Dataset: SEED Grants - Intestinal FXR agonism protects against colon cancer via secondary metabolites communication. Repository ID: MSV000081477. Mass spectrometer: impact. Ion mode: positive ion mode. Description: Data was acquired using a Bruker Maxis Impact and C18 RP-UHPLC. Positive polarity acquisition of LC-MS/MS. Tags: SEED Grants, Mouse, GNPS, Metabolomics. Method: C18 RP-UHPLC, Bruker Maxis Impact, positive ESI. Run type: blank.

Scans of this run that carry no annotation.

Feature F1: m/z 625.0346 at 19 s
622.028 | 100; 623.032 | 33; 540.005 | 15; 477.989 | 5; 558.016 | 5; 541.010 | 4

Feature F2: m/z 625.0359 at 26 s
622.029 | 100; 623.031 | 35; 540.006 | 14; 477.991 | 6; 558.014 | 4; 475.993 | 4

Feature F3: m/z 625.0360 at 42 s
622.029 | 100; 623.032 | 31; 540.007 | 13; 477.990 | 6; 558.019 | 4

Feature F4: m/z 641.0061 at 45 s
602.021 | 100; 581.999 | 62; 582.029 | 49; 305.890 | 38; 400.892 | 35; 373.045 | 32

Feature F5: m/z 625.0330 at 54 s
622.029 | 100; 623.032 | 31; 540.005 | 13; 477.991 | 5; 558.016 | 4; 541.009 | 4

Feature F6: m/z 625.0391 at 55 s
622.030 | 100; 623.033 | 35; 540.008 | 12; 477.989 | 5; 558.018 | 4

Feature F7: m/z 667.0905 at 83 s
622.028 | 100; 623.048 | 14; 540.004 | 11; 540.041 | 8; 558.020 | 7; 175.032 | 7; 405.460 | 7; 488.921 | 7; 359.867 | 6; 578.136 | 6; 585.885 | 5; 434.944 | 5; 134.992 | 5; 624.043 | 4

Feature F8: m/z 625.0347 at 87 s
622.029 | 100; 623.031 | 33; 540.004 | 12; 558.014 | 5; 477.991 | 5; 475.993 | 4

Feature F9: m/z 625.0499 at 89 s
622.028 | 100; 623.032 | 37; 540.005 | 13; 477.989 | 6; 558.019 | 5; 455.987 | 4

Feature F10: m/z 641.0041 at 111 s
59.920 | 100; 602.025 | 65; 603.025 | 43; 317.992 | 36; 401.959 | 33; 331.213 | 30; 368.994 | 30; 456.973 | 30; 562.038 | 30; 295.009 | 29; 439.913 | 29; 193.041 | 28; 583.021 | 28; 416.837 | 28; 278.991 | 28; 336.188 | 27; 511.991 | 27; 170.999 | 27; 496.851 | 26; 470.685 | 26

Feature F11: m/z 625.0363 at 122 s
622.029 | 100; 623.033 | 36; 540.006 | 15; 477.990 | 6; 541.008 | 5

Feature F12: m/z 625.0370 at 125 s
622.029 | 100; 623.032 | 36; 540.006 | 15; 477.989 | 5; 558.015 | 5; 393.971 | 4

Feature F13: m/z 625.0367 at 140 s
622.028 | 100; 623.032 | 35; 540.006 | 15; 477.991 | 7; 558.015 | 6; 541.007 | 4; 393.971 | 4

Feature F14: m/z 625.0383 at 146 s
622.029 | 100; 623.031 | 31; 540.006 | 14; 477.986 | 6; 541.007 | 4

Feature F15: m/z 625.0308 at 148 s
622.028 | 100; 623.032 | 32; 540.006 | 14; 477.993 | 7; 558.017 | 5; 541.009 | 4

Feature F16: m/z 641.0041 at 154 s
641.003 | 100; 115.035 | 70; 134.022 | 70; 467.029 | 64; 436.929 | 62; 263.053 | 61; 534.188 | 60; 322.886 | 57; 316.903 | 56; 467.929 | 55; 522.717 | 55; 617.950 | 52; 497.989 | 52; 318.909 | 48; 327.192 | 48; 582.029 | 47; 602.031 | 47

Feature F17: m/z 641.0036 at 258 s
602.022 | 100; 541.981 | 71; 603.044 | 58; 639.390 | 50; 324.997 | 45; 544.858 | 44; 224.893 | 44; 311.049 | 44; 337.997 | 43; 359.012 | 43; 310.018 | 42; 475.975 | 41; 450.805 | 41; 481.276 | 40; 343.041 | 39; 539.995 | 39; 622.023 | 39; 455.981 | 36; 191.027 | 36; 297.009 | 35; 176.067 | 34; 245.909 | 34

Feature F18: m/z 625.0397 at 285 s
622.029 | 100; 623.032 | 36; 540.007 | 14; 558.017 | 6; 477.989 | 4

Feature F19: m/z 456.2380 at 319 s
183.103 | 100; 182.095 | 15; 184.105 | 11; 145.074 | 5; 197.055 | 4; 409.019 | 4

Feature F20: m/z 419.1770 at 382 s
419.177 | 100; 401.164 | 26; 383.156 | 25; 365.142 | 22; 402.178 | 15; 269.992 | 11; 354.819 | 10; 145.099 | 10; 327.201 | 10; 384.116 | 10; 385.156 | 10; 311.012 | 9; 322.131 | 9; 368.151 | 9; 360.287 | 8; 321.786 | 8; 220.967 | 8; 417.163 | 7; 115.962 | 7; 405.159 | 7; 335.176 | 7

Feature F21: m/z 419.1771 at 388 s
419.179 | 100; 401.170 | 29; 383.158 | 24; 365.139 | 23; 402.172 | 13; 166.067 | 12; 364.150 | 10; 240.910 | 8; 246.998 | 7; 344.877 | 7; 366.131 | 7; 394.666 | 7; 157.136 | 6; 312.935 | 6; 416.157 | 6; 196.070 | 6; 145.996 | 6; 250.937 | 6

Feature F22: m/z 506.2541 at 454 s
105.071 | 100; 249.112 | 27; 121.064 | 17; 106.073 | 8; 119.046 | 8; 111.045 | 6; 489.234 | 5; 85.032 | 4; 153.065 | 4; 212.849 | 4

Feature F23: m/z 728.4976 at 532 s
728.496 | 100; 447.292 | 21; 389.253 | 15; 505.342 | 13; 506.334 | 12; 175.133 | 11; 116.080 | 8; 352.727 | 8; 167.105 | 8; 455.337 | 8; 390.255 | 8; 386.775 | 8; 463.200 | 7; 679.699 | 7; 563.375 | 7; 621.428 | 7; 210.085 | 7; 427.731 | 7; 121.103 | 6; 314.213 | 6; 334.946 | 6; 99.084 | 6; 328.178 | 6; 103.091 | 6; 410.696 | 6; 698.065 | 6

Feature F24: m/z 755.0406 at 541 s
117.091 | 100; 679.480 | 82; 115.076 | 75; 447.294 | 64; 563.373 | 52; 355.949 | 47; 389.246 | 47; 505.337 | 45; 738.502 | 41; 390.261 | 40; 416.743 | 36; 507.512 | 36; 622.429 | 36; 323.773 | 36; 430.017 | 36; 506.337 | 36; 729.984 | 35; 186.121 | 35; 342.202 | 35; 487.359 | 32; 480.669 | 31; 619.408 | 30; 680.470 | 29; 738.570 | 29; 181.089 | 29; 206.143 | 28; 215.173 | 28; 251.188 | 28; 603.439 | 27; 175.981 | 26; 289.022 | 26; 418.755 | 26; 508.081 | 25; 140.071 | 25; 599.736 | 25

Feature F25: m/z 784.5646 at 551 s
563.379 | 100; 679.465 | 87; 505.334 | 73; 447.303 | 71; 117.093 | 65; 313.201 | 63; 621.421 | 62; 233.174 | 56; 622.433 | 41; 115.074 | 40; 737.498 | 39; 389.249 | 34; 95.087 | 32; 158.125 | 32; 136.106 | 28; 140.937 | 27; 565.398 | 27; 313.248 | 25; 506.224 | 25; 222.862 | 24; 373.246 | 24; 81.025 | 23; 331.186 | 23; 390.243 | 23; 123.053 | 23; 525.662 | 23; 212.058 | 23; 291.240 | 22; 759.517 | 22; 175.136 | 21; 448.316 | 21; 244.163 | 21; 309.998 | 21; 273.197 | 20; 193.154 | 20; 751.538 | 20

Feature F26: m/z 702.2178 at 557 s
355.073 | 100; 359.029 | 76; 299.062 | 65; 223.066 | 51; 357.067 | 38; 285.009 | 31; 356.075 | 29; 371.101 | 27; 360.030 | 19; 281.053 | 18; 167.055 | 15; 287.005 | 15; 297.083 | 15; 430.089 | 14; 431.088 | 13; 266.998 | 13; 303.025 | 13; 429.086 | 12; 268.975 | 12; 361.033 | 11; 301.061 | 10; 300.058 | 10; 373.097 | 10; 225.044 | 10; 239.094 | 10; 445.117 | 9; 119.082 | 8; 341.025 | 8; 432.086 | 8; 342.013 | 8; 269.989 | 7; 149.053 | 7; 140.066 | 6; 186.907 | 6; 603.012 | 6; 299.270 | 6

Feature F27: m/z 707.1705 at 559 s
707.170 | 100; 355.068 | 16; 224.062 | 15; 223.060 | 14; 356.065 | 14; 285.014 | 11; 227.044 | 11; 362.030 | 10; 357.068 | 9; 167.053 | 9; 302.067 | 8; 301.064 | 8; 371.094 | 8; 341.027 | 8; 305.015 | 7; 373.080 | 7; 446.714 | 7; 375.078 | 7; 513.685 | 6; 300.063 | 6; 285.810 | 6; 184.893 | 6; 225.036 | 6; 359.065 | 6; 284.809 | 6; 301.019 | 5; 306.116 | 5; 178.133 | 5; 291.949 | 5; 220.890 | 5; 402.718 | 5; 360.027 | 5; 448.722 | 5

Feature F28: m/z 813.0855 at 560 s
563.379 | 100; 233.175 | 84; 505.340 | 80; 117.091 | 68; 447.293 | 67; 621.417 | 62; 679.461 | 43; 389.249 | 41; 564.377 | 37; 284.812 | 36; 796.548 | 35; 795.545 | 32; 737.505 | 31; 680.461 | 30; 313.197 | 30; 175.131 | 26; 292.233 | 26; 331.206 | 26; 371.232 | 23; 503.329 | 23; 157.121 | 22; 157.102 | 21; 735.476 | 21; 622.425 | 20; 154.103 | 20; 332.212 | 19; 151.061 | 18; 738.500 | 17; 771.725 | 17; 140.093 | 17; 311.126 | 17; 448.296 | 17; 255.158 | 16; 644.024 | 16; 215.130 | 15; 348.964 | 15

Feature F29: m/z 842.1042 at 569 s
621.415 | 100; 563.378 | 95; 447.288 | 71; 389.250 | 62; 737.512 | 60; 679.464 | 57; 99.081 | 55; 175.134 | 48; 117.092 | 40; 505.329 | 39; 233.178 | 39; 331.212 | 38; 796.548 | 35; 622.418 | 34; 157.126 | 32; 795.561 | 30; 448.300 | 23; 159.141 | 22; 255.154 | 21; 738.505 | 20; 793.528 | 20; 418.299 | 19; 503.323 | 18; 177.137 | 18; 680.490 | 18; 157.104 | 17; 545.359 | 16; 212.108 | 15; 390.255 | 15; 680.458 | 15; 565.372 | 15; 794.548 | 14; 273.698 | 13; 391.073 | 13; 451.216 | 13; 504.350 | 13

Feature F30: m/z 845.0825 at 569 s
845.083 | 100; 737.504 | 19; 505.341 | 18; 621.417 | 11; 447.294 | 10; 679.466 | 8; 843.578 | 8; 313.197 | 8; 680.471 | 8; 563.377 | 7; 738.502 | 7; 389.255 | 7; 448.297 | 6; 445.278 | 6; 795.547 | 6; 117.088 | 5; 191.898 | 5; 619.407 | 5; 645.434 | 5; 371.242 | 5; 331.215 | 4; 447.263 | 3; 843.401 | 3; 159.131 | 3; 564.375 | 3; 223.122 | 3; 612.407 | 3; 369.228 | 3; 561.365 | 3; 795.667 | 3; 429.287 | 3; 215.146 | 3; 342.160 | 3; 344.126 | 3; 216.940 | 3; 273.177 | 3

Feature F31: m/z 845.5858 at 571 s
845.584 | 100; 505.335 | 22; 844.069 | 19; 621.411 | 18; 389.250 | 18; 506.341 | 17; 561.345 | 16; 563.377 | 16; 622.427 | 15; 448.293 | 15; 233.176 | 14; 737.496 | 13; 738.503 | 13; 796.566 | 12; 447.285 | 11; 603.422 | 10; 680.467 | 9; 235.091 | 9; 99.087 | 9; 371.234 | 9; 117.090 | 9; 269.811 | 8; 184.887 | 8; 446.720 | 8; 390.244 | 8; 162.903 | 8; 118.089 | 7; 619.392 | 7; 679.486 | 7; 358.160 | 6; 564.381 | 6; 148.926 | 6; 284.808 | 6; 429.284 | 6; 510.744 | 6; 612.937 | 6

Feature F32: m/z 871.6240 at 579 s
175.135 | 100; 621.421 | 98; 447.292 | 87; 679.460 | 85; 737.505 | 79; 389.254 | 72; 117.091 | 69; 563.383 | 68; 505.340 | 55; 853.596 | 44; 313.198 | 43; 795.536 | 41; 233.178 | 38; 680.462 | 33; 738.511 | 30; 448.300 | 27; 506.336 | 25; 796.522 | 24; 854.585 | 24; 273.204 | 22; 157.122 | 22; 561.352 | 21; 488.880 | 20; 796.559 | 19; 621.378 | 18; 681.452 | 18; 231.156 | 18; 331.205 | 18; 99.083 | 18; 445.280 | 16; 158.127 | 16; 295.163 | 15; 285.816 | 15; 159.144 | 15; 429.295 | 15; 197.096 | 15

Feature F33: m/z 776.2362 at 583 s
355.070 | 100; 299.062 | 67; 223.063 | 38; 359.030 | 34; 356.073 | 26; 429.085 | 26; 371.100 | 23; 281.053 | 19; 360.027 | 19; 285.011 | 19; 373.083 | 17; 225.042 | 16; 357.063 | 16; 300.063 | 14; 430.088 | 11; 445.122 | 11; 415.034 | 11; 167.052 | 9; 224.059 | 8; 298.083 | 8; 268.977 | 8; 447.099 | 7; 301.066 | 7; 303.026 | 6; 341.024 | 6; 268.001 | 6; 101.077 | 5; 416.040 | 5; 266.996 | 4; 372.115 | 4; 361.039 | 4; 469.336 | 4; 358.083 | 4; 282.052 | 4

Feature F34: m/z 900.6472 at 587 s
389.254 | 100; 447.297 | 80; 563.380 | 74; 679.467 | 72; 737.510 | 58; 175.136 | 56; 621.418 | 55; 795.544 | 48; 505.336 | 42; 564.383 | 39; 390.263 | 39; 117.089 | 36; 853.597 | 31; 331.211 | 30; 545.370 | 30; 157.122 | 30; 313.193 | 29; 285.813 | 27; 796.557 | 26; 176.133 | 26; 622.423 | 25; 115.076 | 25; 506.335 | 23; 445.285 | 22; 854.597 | 22; 855.599 | 21; 738.529 | 20; 442.330 | 20; 448.299 | 20; 680.453 | 19; 233.177 | 19; 345.185 | 18; 177.120 | 18; 483.353 | 18; 99.076 | 17; 158.128 | 17

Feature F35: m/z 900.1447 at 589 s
447.301 | 100; 621.417 | 100; 117.091 | 91; 563.370 | 87; 737.514 | 66; 233.175 | 64; 505.336 | 63; 795.549 | 60; 679.469 | 56; 389.250 | 52; 157.119 | 49; 564.380 | 43; 853.584 | 42; 186.125 | 38; 175.130 | 36; 561.353 | 35; 622.433 | 32; 854.585 | 31; 445.282 | 29; 677.444 | 27; 738.509 | 26; 680.460 | 26; 314.205 | 26; 448.300 | 22; 796.563 | 21; 331.213 | 20; 108.084 | 20; 739.499 | 20; 284.818 | 19; 99.079 | 19; 255.158 | 19; 855.593 | 19; 900.143 | 17; 292.226 | 15; 506.337 | 15; 215.169 | 15

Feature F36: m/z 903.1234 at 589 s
903.128 | 100; 737.520 | 17; 447.292 | 14; 505.339 | 14; 679.452 | 13; 621.420 | 12; 563.374 | 10; 175.134 | 9; 796.553 | 8; 389.247 | 8; 564.382 | 7; 680.461 | 7; 795.543 | 7; 854.576 | 6; 622.416 | 6; 190.902 | 5; 506.332 | 5; 233.173 | 5; 197.118 | 5; 331.219 | 5; 115.079 | 4; 157.122 | 4; 853.573 | 4; 619.401 | 4; 555.362 | 4; 851.583 | 4; 273.218 | 3; 739.518 | 3; 313.200 | 3; 302.705 | 3; 681.459 | 3; 569.019 | 3; 177.119 | 3; 856.577 | 3; 117.091 | 3; 186.125 | 3

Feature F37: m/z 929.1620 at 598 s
117.092 | 100; 737.507 | 85; 621.421 | 78; 563.388 | 72; 157.121 | 62; 233.174 | 56; 291.219 | 56; 795.535 | 55; 389.249 | 54; 911.630 | 39; 796.543 | 39; 912.625 | 37; 853.590 | 37; 679.458 | 36; 505.339 | 35; 854.586 | 33; 447.286 | 33; 564.377 | 32; 407.302 | 31; 622.432 | 28; 175.134 | 28; 448.311 | 26; 251.181 | 25; 680.463 | 25; 855.597 | 24; 371.245 | 23; 284.818 | 23; 681.471 | 22; 485.302 | 22; 246.976 | 22; 893.607 | 21; 255.157 | 21; 187.126 | 20; 295.196 | 19; 285.811 | 19; 191.122 | 18

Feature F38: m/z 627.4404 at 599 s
447.293 | 100; 389.256 | 95; 505.329 | 80; 624.032 | 59; 621.414 | 42; 563.379 | 36; 622.419 | 35; 409.266 | 31; 438.287 | 30; 526.357 | 28; 503.321 | 27; 190.902 | 26; 175.134 | 26; 467.806 | 25; 506.342 | 24; 467.302 | 21; 342.775 | 20; 429.289 | 20; 448.300 | 20; 115.074 | 20; 400.261 | 19; 331.203 | 18; 542.009 | 18; 625.034 | 18; 546.365 | 17; 619.397 | 17; 506.276 | 16; 233.173 | 16; 284.812 | 16; 485.015 | 16; 125.083 | 16; 540.999 | 16; 410.259 | 16; 483.366 | 15; 554.380 | 15

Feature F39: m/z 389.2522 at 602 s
389.249 | 100; 387.237 | 17; 186.966 | 7; 181.063 | 5; 199.099 | 5; 170.095 | 5

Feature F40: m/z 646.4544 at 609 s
505.337 | 100; 621.422 | 80; 563.375 | 66; 447.299 | 43; 622.417 | 41; 389.254 | 38; 525.347 | 31; 380.241 | 30; 545.371 | 28; 438.281 | 27; 117.094 | 26; 467.307 | 26; 313.202 | 25; 175.132 | 25; 410.268 | 24; 331.205 | 24; 409.261 | 24; 448.305 | 23; 496.331 | 22; 381.255 | 21; 506.353 | 21; 177.072 | 20; 468.309 | 19; 488.325 | 19; 623.412 | 19; 429.278 | 18; 304.829 | 18; 525.862 | 18; 184.892 | 18; 408.781 | 18; 192.898 | 18; 466.299 | 17; 438.789 | 17; 133.083 | 16; 146.915 | 15
